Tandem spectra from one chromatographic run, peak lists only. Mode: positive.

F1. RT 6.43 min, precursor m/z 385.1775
S (> 40 %) at m/z 160.924 165.885 179.870 217.891 227.094 278.111 304.186 324.326.
M (10–40 %) at m/z 227.193 383.253.

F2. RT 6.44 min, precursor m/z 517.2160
S (> 40 %) at m/z 207.085 217.107 220.933 222.053 226.956 246.079 252.056 260.917 292.992 330.230 385.141 398.413 405.063 409.416 433.206 435.275 447.278 449.288 458.247 474.224 514.995 515.352.

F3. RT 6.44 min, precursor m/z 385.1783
S (> 40 %) at m/z 128.959 142.940 143.117 166.075 203.183 217.099 240.170 243.023 262.095 324.322 366.351.
M (10–40 %) at m/z 142.914.

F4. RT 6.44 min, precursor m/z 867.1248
S (> 40 %) at m/z 249.088 259.107 310.925 315.907 343.150 345.236 387.132 391.184 481.166 488.203 493.822 525.121 548.195 548.230 549.216 565.128 567.131 592.941 630.101 808.939 852.322 865.355.

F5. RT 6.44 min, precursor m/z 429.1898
S (> 40 %) at m/z 97.073 137.135 309.271 311.292 319.231.
M (10–40 %) at m/z 309.156 312.310 361.173 383.978.
W (≤ 10 %) at m/z 337.862.

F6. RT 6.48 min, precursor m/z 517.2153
S (> 40 %) at m/z 129.992 144.932 218.994 265.956 266.271 286.194 303.093 352.123 372.172 378.844 428.291 430.142 442.903 443.305 448.331 485.069 485.849 486.029 488.903 511.987 515.248.
M (10–40 %) at m/z 269.839.

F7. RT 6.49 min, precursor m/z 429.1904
S (> 40 %) at m/z 175.026 194.112 195.094 235.948 269.058 287.212 304.248 311.295 338.337 371.154 390.271 392.362 403.418 424.350 427.434.
M (10–40 %) at m/z 233.071 238.837 312.299 425.174 427.521.

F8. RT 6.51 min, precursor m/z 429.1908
S (> 40 %) at m/z 160.034 221.931 296.754 311.293 315.960 352.223 388.182 422.126.
M (10–40 %) at m/z 176.096 243.122 277.129 307.851 312.295 382.011 385.172 388.268.

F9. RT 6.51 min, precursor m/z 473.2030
S (> 40 %) at m/z 134.992 183.068 184.885 348.204 355.342 356.397 368.155 422.195 435.142 471.212.
M (10–40 %) at m/z 104.027 213.803 253.084 265.268 281.810 385.188.

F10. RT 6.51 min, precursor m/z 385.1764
S (> 40 %) at m/z 133.064 254.949 293.131 296.120 351.771 380.880 381.401.
W (≤ 10 %) at m/z 151.987.

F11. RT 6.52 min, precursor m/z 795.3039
S (> 40 %) at m/z 101.959 156.947 172.034 199.093 241.266 288.921 343.128 343.194 371.161 385.192 385.293 401.940 435.105 439.146 491.110 579.137 593.251 688.617 735.004 791.468 792.247 793.571.

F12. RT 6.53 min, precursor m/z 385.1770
S (> 40 %) at m/z 113.007 162.169 162.940 169.074 182.051 207.053 233.065 261.077 300.765 324.331 335.007 382.229.
M (10–40 %) at m/z 136.081 158.096.
W (≤ 10 %) at m/z 274.147.

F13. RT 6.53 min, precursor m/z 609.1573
S (> 40 %) at m/z 135.008 175.039 220.005 255.932 264.896 269.950 272.871 317.200 332.266 335.160 387.300 450.191 484.043 494.379 533.486 543.039 543.865 565.113 585.342 606.432 606.877 607.456.

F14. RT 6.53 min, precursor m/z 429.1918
S (> 40 %) at m/z 209.875 219.191 224.936 246.938 311.290 312.313 317.100 318.179 337.664 340.192 345.199 352.182 357.024 368.086 380.278 426.747.
M (10–40 %) at m/z 251.021 373.267 402.251.
W (≤ 10 %) at m/z 197.174.

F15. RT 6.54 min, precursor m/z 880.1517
S (> 40 %) at m/z 391.173.
M (10–40 %) at m/z 392.176 403.175.
W (≤ 10 %) at m/z 213.888 215.258 226.955 244.118 256.101 268.960 271.994 324.167 358.753 358.877 390.165 390.806 395.783 403.170 404.176 481.882 551.401 589.814 610.363.

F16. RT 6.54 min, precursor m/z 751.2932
S (> 40 %) at m/z 213.007 235.939 248.078 259.164 267.962 322.875 342.266 346.243 357.156 371.168 396.175 419.407 552.205 594.138 605.829 609.328 618.350 645.248 663.463 679.435 740.426 749.500.

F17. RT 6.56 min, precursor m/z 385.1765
S (> 40 %) at m/z 97.063 148.898 274.868 309.198 324.325 332.128 333.380.

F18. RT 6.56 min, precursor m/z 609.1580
S (> 40 %) at m/z 133.061 202.998 213.100 241.926 269.865 280.166 287.708 343.087 344.852 371.149 485.244 488.146 507.296 508.009 534.420 540.395 559.365 564.328 576.358 584.370 606.437 606.966.

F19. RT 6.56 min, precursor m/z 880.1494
S (> 40 %) at m/z 391.172.
M (10–40 %) at m/z 392.176 403.173.
W (≤ 10 %) at m/z 148.063 236.924 262.711 264.727 286.043 288.144 289.747 324.175 333.929 339.657 357.152 359.054 363.287 393.172 394.822 412.802 413.190 445.987 483.195.

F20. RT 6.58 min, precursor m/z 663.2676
S (> 40 %) at m/z 135.076 145.102 153.003 159.114 175.959 184.896 223.917 230.928 261.136 311.296 312.947 320.879 322.336 372.963 410.186 505.174 511.447 534.931 536.843 558.387 565.459 569.632.

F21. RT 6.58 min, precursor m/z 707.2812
S (> 40 %) at m/z 122.858 269.859 288.141 296.899 301.132 317.970 363.204 371.163 372.168 372.199 387.810 394.332 422.319 453.272 498.908 532.871 537.410 599.527 646.210 650.827 673.989 705.443.

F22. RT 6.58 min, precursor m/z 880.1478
S (> 40 %) at m/z 391.173 392.179.
M (10–40 %) at m/z 158.968 187.053 215.048 240.939 247.132 265.246 287.145 322.193 324.167 336.933 389.171 393.187 403.171 405.119 415.175 419.799 535.774 535.815 650.857 862.797.

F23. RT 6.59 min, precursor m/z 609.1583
S (> 40 %) at m/z 95.029 135.003 135.115 232.163 274.848 297.235 318.797 335.127 362.404 375.400 385.185 421.129 430.877 433.020 435.292 437.217 531.402 542.039 592.355 606.432.
M (10–40 %) at m/z 321.090 390.865.

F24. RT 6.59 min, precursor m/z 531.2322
S (> 40 %) at m/z 112.935 128.957 164.925 173.120 180.014 200.164 203.861 207.082 295.166 301.142 332.869 341.802 356.138 394.976 412.346 427.858 443.444 483.348 487.320 529.463.
M (10–40 %) at m/z 342.156 529.389.

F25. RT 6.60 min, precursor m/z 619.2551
S (> 40 %) at m/z 141.053 175.071 240.890 283.253 309.203 314.180 315.858 367.232 376.222 408.016 427.307 437.237 467.956 483.869 512.744 527.413 557.278 581.247 617.233.
M (10–40 %) at m/z 158.961 203.822 300.117.

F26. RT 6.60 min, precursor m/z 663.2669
S (> 40 %) at m/z 107.961 128.950 133.985 158.966 184.888 205.119 260.303 311.280 327.088 371.142 376.241 385.181 392.291 394.830 425.162 466.313 477.220 482.281 518.991 523.030 579.349 598.479.

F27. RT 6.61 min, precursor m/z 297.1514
S (> 40 %) at m/z 107.963 140.073 185.093 186.224 212.142 215.165 223.122 249.063.
M (10–40 %) at m/z 108.029 184.896.

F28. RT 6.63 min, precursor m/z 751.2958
S (> 40 %) at m/z 135.849 148.961 160.029 184.890 226.953 227.145 241.916 307.859 351.111 385.180 413.110 425.207 462.333 489.035 505.093 505.124 514.088 547.278 554.758 556.817 575.809 604.189.

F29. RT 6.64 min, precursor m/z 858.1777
S (> 40 %) at m/z 110.062 256.115 324.168 352.167.
M (10–40 %) at m/z 95.048 145.964 158.959 324.247 325.007 325.165 345.869 353.174 365.118 395.803 416.194 482.871 524.847 554.823 616.378 645.061 802.809 855.561.

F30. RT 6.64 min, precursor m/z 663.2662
S (> 40 %) at m/z 121.062 132.988 226.998 259.918 263.114 297.043 371.167 374.221 374.915 399.204 410.230 421.231 483.116 504.378 533.054 541.071 577.377 661.451.
M (10–40 %) at m/z 270.127 377.315 593.431 601.282.

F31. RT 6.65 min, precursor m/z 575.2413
S (> 40 %) at m/z 158.959 172.973 173.127 175.037 184.182 210.837 226.060 235.090 248.247 299.222 325.100 329.869 331.175 336.937 393.207 393.238 394.225 520.112 541.344 559.691 573.190 573.429.

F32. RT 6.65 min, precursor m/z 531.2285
S (> 40 %) at m/z 105.001 256.101 257.268 269.150 349.187 356.935 361.087 428.789 509.280.
M (10–40 %) at m/z 269.865 339.327 471.079 487.342 528.282 529.376.

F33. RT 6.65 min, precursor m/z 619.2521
S (> 40 %) at m/z 140.913 141.910 200.863 217.037 227.865 250.142 264.835 281.170 313.214 335.120 357.146 373.156 392.820 412.806 530.049 554.402 577.329 616.556 617.253 617.447.
M (10–40 %) at m/z 308.967 617.337.

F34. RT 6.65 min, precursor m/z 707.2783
S (> 40 %) at m/z 193.165 216.923 226.971 269.859 298.908 300.894 335.794 342.215 343.213 344.224 346.777 405.215 439.154 439.956 470.094 506.942 523.877 544.103 573.324 586.841 644.971 653.282.

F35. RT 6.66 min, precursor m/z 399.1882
S (> 40 %) at m/z 220.147 283.255 333.268 343.213 363.693 382.245.
M (10–40 %) at m/z 312.148 382.210.
W (≤ 10 %) at m/z 142.957.

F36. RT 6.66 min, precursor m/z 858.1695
S (> 40 %) at m/z 110.064 133.988 135.005 156.945 158.969 225.077 256.100 271.831 314.074 324.169 345.211 352.166 433.173 445.958 454.951 461.221 529.106 540.395 736.814 775.399.
M (10–40 %) at m/z 220.901 256.892.

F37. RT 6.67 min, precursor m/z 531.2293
S (> 40 %) at m/z 105.004 107.967 142.938 149.111 168.012 199.079 305.162 324.813 349.177 361.189 375.408 395.210 400.852 409.344 415.232 433.156 437.729 485.042 502.422 516.025 520.307 531.236.

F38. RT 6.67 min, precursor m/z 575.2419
S (> 40 %) at m/z 128.954 201.041 233.889 236.970 252.170 252.875 275.020 301.146 330.889 385.169 469.361 479.230 488.287 573.390 573.443 573.567.
M (10–40 %) at m/z 302.962 371.163 508.171 514.291 547.744.

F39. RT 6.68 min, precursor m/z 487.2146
S (> 40 %) at m/z 123.944 285.010 316.966 341.250 343.110 355.271 360.822 361.817 388.033 394.482 414.883 437.184 446.219 469.206 485.213.
M (10–40 %) at m/z 187.086 446.118 485.376.
W (≤ 10 %) at m/z 161.827.

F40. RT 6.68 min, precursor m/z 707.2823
S (> 40 %) at m/z 123.937 185.118 187.004 222.911 226.953 230.925 246.898 253.870 282.095 320.869 393.873 398.870 407.843 443.222 469.965 500.844 507.121 525.915 565.047 575.504 656.337 681.450.

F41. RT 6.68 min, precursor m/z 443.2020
S (> 40 %) at m/z 132.988 166.152 204.066 204.832 204.874 311.298 353.143 361.086 386.197 406.157 443.201.
M (10–40 %) at m/z 167.056 296.840.

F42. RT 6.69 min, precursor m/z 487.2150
S (> 40 %) at m/z 101.035 107.965 143.002 195.782 215.118 221.067 230.994 238.108 280.106 290.134 305.159 309.166 363.719 373.717 387.383 400.186 417.848 422.908 437.691 448.462 483.689 485.104.

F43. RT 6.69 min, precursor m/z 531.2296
S (> 40 %) at m/z 138.055 186.096 208.893 249.148 270.968 291.879 308.837 317.179 385.180 399.184 462.175 463.729 482.354 528.423 529.389.
M (10–40 %) at m/z 105.010 385.962 449.204 531.231.

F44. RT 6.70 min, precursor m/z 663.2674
S (> 40 %) at m/z 117.090 137.019 155.088 158.961 184.885 189.073 203.047 225.109 227.136 300.987 312.880 329.233 347.173 357.156 360.886 376.299 453.148 475.773 532.085 558.603 595.105 661.410.

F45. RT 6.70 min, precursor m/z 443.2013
S (> 40 %) at m/z 185.947 238.191 261.123 312.302 335.408 339.227 385.204 422.707 423.309.
M (10–40 %) at m/z 104.979 171.114 234.029.
W (≤ 10 %) at m/z 155.885.

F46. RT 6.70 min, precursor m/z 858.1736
S (> 40 %) at m/z 110.065 111.064 131.852 225.250 226.956 264.918 324.166 325.174 352.163 354.157 362.915 369.210 379.189 381.280 527.760 713.612 730.845 741.672 757.447 766.346 805.009.
M (10–40 %) at m/z 256.107.

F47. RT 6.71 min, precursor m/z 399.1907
S (> 40 %) at m/z 160.884 182.990 283.255 284.265 287.040 368.334.
M (10–40 %) at m/z 276.834.

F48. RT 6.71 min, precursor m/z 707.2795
S (> 40 %) at m/z 132.988 144.932 148.953 218.944 226.953 242.923 301.083 306.861 311.181 362.764 371.151 385.178 557.000 570.130.
M (10–40 %) at m/z 261.123 268.249 283.259 337.862 345.044 431.766 666.430 705.426.

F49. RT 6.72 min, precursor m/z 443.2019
S (> 40 %) at m/z 116.986 127.034 144.977 151.978 172.926 242.093 243.100 288.864 293.854 307.283 312.869 366.758 411.836 426.431 437.529.
M (10–40 %) at m/z 110.853 197.068 354.847.

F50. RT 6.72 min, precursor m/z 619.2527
S (> 40 %) at m/z 131.069 158.961 158.989 163.022 174.050 177.136 257.923 286.821 290.944 313.182 327.041 336.363 361.313 367.193 385.171 442.874 529.838 533.270 559.987 616.906 616.995 617.341.

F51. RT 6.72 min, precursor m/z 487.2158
S (> 40 %) at m/z 139.036 184.882 187.075 197.163 213.027 227.082 229.086 305.160 323.011 378.205 385.173 402.335 420.186 480.909 485.345.
M (10–40 %) at m/z 226.752.
W (≤ 10 %) at m/z 162.796 310.666 341.298.

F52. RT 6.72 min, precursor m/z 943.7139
S (> 40 %) at m/z 107.963 134.023 318.836 370.833 371.171 421.897 426.998 449.242 463.789 629.102 639.981 800.802 865.762 928.622.
M (10–40 %) at m/z 184.890 293.909 316.838 378.896 452.132 602.810 637.235 768.519.

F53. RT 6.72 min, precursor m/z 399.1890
S (> 40 %) at m/z 109.101 121.104 146.065 223.196 240.889 283.259 287.148 296.299 311.290 315.161 327.156 380.313 380.348 383.705 392.184.
M (10–40 %) at m/z 192.990 241.177 347.911.

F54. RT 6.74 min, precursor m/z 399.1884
S (> 40 %) at m/z 115.081 148.073 176.070 264.824 287.077 293.748 301.132 311.290 312.675 391.440.
M (10–40 %) at m/z 283.246.

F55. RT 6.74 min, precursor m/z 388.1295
S (> 40 %) at m/z 148.109.
M (10–40 %) at m/z 102.061 107.057 121.106 147.091 149.029 167.105 176.105 180.901 185.887 194.117 262.830 276.123 277.119 296.323 328.237 353.203 385.298 386.279.

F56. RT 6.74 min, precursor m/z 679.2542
S (> 40 %) at m/z 129.989 132.981 158.966 188.059 216.926 217.013 219.056 244.994 253.997 293.148 303.939 313.862 324.175 332.886 377.907 388.233 431.149 500.861 503.819 557.291 677.232 677.446.

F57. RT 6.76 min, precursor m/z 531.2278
S (> 40 %) at m/z 102.962 128.948 155.880 193.062 254.174 279.756 288.306 297.156 327.970 332.277 343.279 385.163 388.861 393.901 429.267 448.247 456.212 473.886 481.511 487.078 520.479 523.954.

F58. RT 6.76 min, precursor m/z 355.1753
S (> 40 %) at m/z 97.046 141.067 143.965 184.885 240.226 242.018 285.172 288.083 353.173.

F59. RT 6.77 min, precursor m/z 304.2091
S (> 40 %) at m/z 212.241.
M (10–40 %) at m/z 181.091 221.129 273.138 287.917.
W (≤ 10 %) at m/z 302.203.

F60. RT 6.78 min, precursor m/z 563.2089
S (> 40 %) at m/z 138.006 155.053 162.943 184.882 194.042 275.128 330.136 351.843 420.223 501.730 526.855 542.873 559.394 560.411 561.259 561.408.
M (10–40 %) at m/z 357.156 378.944 436.959 443.331 505.276 540.214.

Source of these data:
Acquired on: maXis
Preparation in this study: Compounds diluted from 10 mM DMSO stock to 10 µM in methanol; Kinetex C18 column, 7 min water-acetonitrile gradient with 0.1% formic acid; maXis qTOF, positive ESI, data-dependent MS/MS.
Run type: standard
Method: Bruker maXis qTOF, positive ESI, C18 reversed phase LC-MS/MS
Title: NIH Natural Products Library
